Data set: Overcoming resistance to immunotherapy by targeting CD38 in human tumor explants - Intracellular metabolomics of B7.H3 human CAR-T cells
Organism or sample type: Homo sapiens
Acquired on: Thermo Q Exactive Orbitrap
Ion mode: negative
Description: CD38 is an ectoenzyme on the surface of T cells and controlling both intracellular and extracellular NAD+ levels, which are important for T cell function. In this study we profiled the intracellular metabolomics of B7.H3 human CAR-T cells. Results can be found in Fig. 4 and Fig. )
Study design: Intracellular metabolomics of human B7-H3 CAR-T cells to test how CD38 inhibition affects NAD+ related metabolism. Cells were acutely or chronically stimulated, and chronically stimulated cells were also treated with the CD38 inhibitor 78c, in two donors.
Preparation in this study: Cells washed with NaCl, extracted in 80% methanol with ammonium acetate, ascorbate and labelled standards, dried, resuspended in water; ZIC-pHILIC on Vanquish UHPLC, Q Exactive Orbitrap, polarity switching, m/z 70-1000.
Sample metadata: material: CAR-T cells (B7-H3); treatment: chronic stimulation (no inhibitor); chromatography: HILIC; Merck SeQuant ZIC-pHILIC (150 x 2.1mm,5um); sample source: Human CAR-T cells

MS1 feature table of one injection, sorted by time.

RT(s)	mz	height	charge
307	202.073	5.4e5	-
307	186.078	5.4e5	-
307	187.062	5.3e5	-
307	162.067	5.2e5	-
307	161.047	4.7e5	-
307	172.062	4.6e5	-
307	149.047	4.4e5	-
307	173.046	4.3e5	-
307	214.073	4.2e5	-
307	160.051	3.8e5	-
307	198.078	3.8e5	-
307	185.093	3.7e5	-
307	164.046	3.7e5	-
307	191.057	3.6e5	-
307	105.046	3.5e5	-
307	108.020	3.2e5	-
307	133.041	3.2e5	-
307	166.062	3.1e5	-
307	150.031	2.9e5	-
307	158.047	2.8e5	-
307	185.083	2.6e5	-
307	203.057	2.6e5	-
307	232.083	2.6e5	-
307	225.089	2.5e5	-
307	177.041	2.4e5	-
307	241.083	2.3e5	-
307	194.057	2.1e5	-
307	237.089	1.9e5	-
308	169.062	4.2e5	-
308	155.046	3.1e5	-
309	250.019	2.7e5	-
311	100.040	5.2e5	-
311	301.084	4.8e5	-
311	327.996	4.8e5	-
311	241.035	4.3e5	-
311	88.040	3.5e5	-
311	293.051	3.4e5	-
311	289.104	1.9e5	-
311	74.025	1.8e5	-
313	182.046	3.0e5	-
313	135.031	2.1e5	-
315	91.040	1.3e6	-
315	117.036	3.1e5	-
315	129.038	2.8e5	-
316	153.067	1.0e6	1
317	131.036	1.4e6	-
317	163.062	1.1e6	-
317	148.051	1.0e6	-
317	122.036	1.0e6	-
317	136.051	8.9e5	-
317	134.036	8.3e5	-
317	171.067	7.4e5	-
317	232.924	7.3e5	-
317	118.041	7.1e5	-
317	133.052	6.8e5	-
317	157.052	6.7e5	-
317	175.062	6.4e5	-
317	159.067	6.0e5	-
317	147.067	5.1e5	-
317	108.020	5.0e5	-
317	150.067	4.8e5	-
317	120.056	4.7e5	-
317	125.035	4.7e5	-
317	130.041	4.5e5	-
317	162.067	4.2e5	-
317	202.073	4.0e5	-
317	161.046	3.8e5	-
317	164.046	3.3e5	-
317	327.046	3.0e5	-
317	191.057	2.9e5	-
317	245.077	2.9e5	-
317	135.031	2.7e5	-
317	299.040	1.9e5	-
317	183.041	1.9e5	-
318	365.062	4.1e5	-
319	263.051	1.7e5	-
321	84.045	4.5e5	-
321	244.026	1.8e5	-
322	463.035	3.5e5	-
323	225.051	1.1e6	-
323	217.035	3.1e5	-
323	443.063	1.8e5	-
324	232.924	1.5e6	-
324	175.062	1.4e6	-
324	136.051	1.4e6	-
324	157.052	1.3e6	-
324	159.067	1.1e6	-
324	147.067	1.0e6	-
324	120.056	1.0e6	-
324	150.067	9.4e5	-
324	119.025	9.0e5	-
324	202.073	8.3e5	-
324	162.067	8.0e5	-
324	177.078	7.9e5	-
324	187.062	7.9e5	-
324	173.026	7.8e5	-
324	124.051	7.1e5	-
324	125.035	7.1e5	-
324	247.045	6.6e5	1
324	149.046	6.3e5	-
324	108.020	6.3e5	-
324	161.046	6.2e5	-
324	160.051	6.1e5	-
324	150.031	6.1e5	-
324	172.062	6.1e5	-
324	173.046	5.8e5	-
324	198.078	5.7e5	-
324	164.046	5.6e5	-
324	146.036	5.6e5	-
324	166.062	5.0e5	-
324	120.020	4.9e5	-
324	167.046	4.9e5	-
324	105.046	4.7e5	-
324	133.040	4.3e5	-
324	385.106	4.0e5	-
324	158.046	3.8e5	-
324	135.031	3.5e5	-
324	103.999	3.3e5	-
324	183.006	3.1e5	-
324	162.031	3.1e5	-
324	203.057	3.0e5	-
324	152.035	2.9e5	-
324	220.046	2.8e5	-
324	140.035	2.8e5	-
324	124.040	2.5e5	-
324	216.051	2.3e5	-
324	139.015	2.2e5	-
324	143.036	2.1e5	-
324	281.077	2.1e5	-
324	246.061	2.0e5	-
324	356.079	1.9e5	-
324	242.067	1.9e5	-
325	328.981	1.1e6	1
325	301.072	4.8e5	-
326	250.007	8.3e5	-
326	347.042	7.0e5	-
326	260.049	4.0e5	-
326	188.986	3.6e5	-
326	339.083	2.6e5	-
326	329.051	2.0e5	-
326	371.062	2.0e5	-
328	257.030	9.7e5	-
328	245.047	6.3e5	-
328	346.058	3.5e5	-
328	327.984	2.9e5	-
328	461.074	2.5e5	-
328	346.046	1.9e5	-
329	199.072	4.3e5	-
329	245.011	2.9e5	-
329	319.048	1.9e5	-
330	98.025	1.5e6	-
330	108.020	1.4e6	-
330	189.078	1.2e6	-
330	150.067	1.2e6	-
330	161.047	1.2e6	-
330	202.073	1.1e6	-
330	147.067	1.1e6	-
330	186.078	1.1e6	-
330	177.078	1.1e6	-
330	120.056	1.1e6	-
330	130.041	1.0e6	-
330	179.057	1.0e6	-
330	198.078	9.7e5	-
330	187.062	9.7e5	-
330	124.051	9.3e5	-
330	162.067	9.3e5	-
330	172.063	8.9e5	-
330	149.047	8.7e5	-
330	125.035	8.6e5	-
330	121.040	8.5e5	-
330	119.025	8.3e5	-
330	173.083	7.8e5	-
330	214.073	7.7e5	-
330	160.051	7.4e5	-
330	173.046	7.4e5	-
330	166.062	7.4e5	-
330	160.062	7.2e5	-
330	164.046	7.1e5	-
330	152.046	6.9e5	-
330	200.094	6.8e5	-
330	165.040	6.7e5	-
330	184.062	6.7e5	-
330	95.025	6.6e5	-
330	190.073	6.4e5	-
330	111.020	6.1e5	-
330	82.041	6.1e5	-
330	135.067	5.8e5	-
330	105.046	5.8e5	-
330	146.036	5.8e5	-
330	138.067	5.8e5	-
330	201.078	5.6e5	-
330	228.089	5.5e5	-
330	91.030	5.4e5	-
330	194.940	5.4e5	-
330	218.067	5.2e5	-
330	158.047	5.1e5	-
330	133.041	5.1e5	-
330	92.025	5.1e5	-
330	90.010	4.9e5	-
330	241.084	4.8e5	-
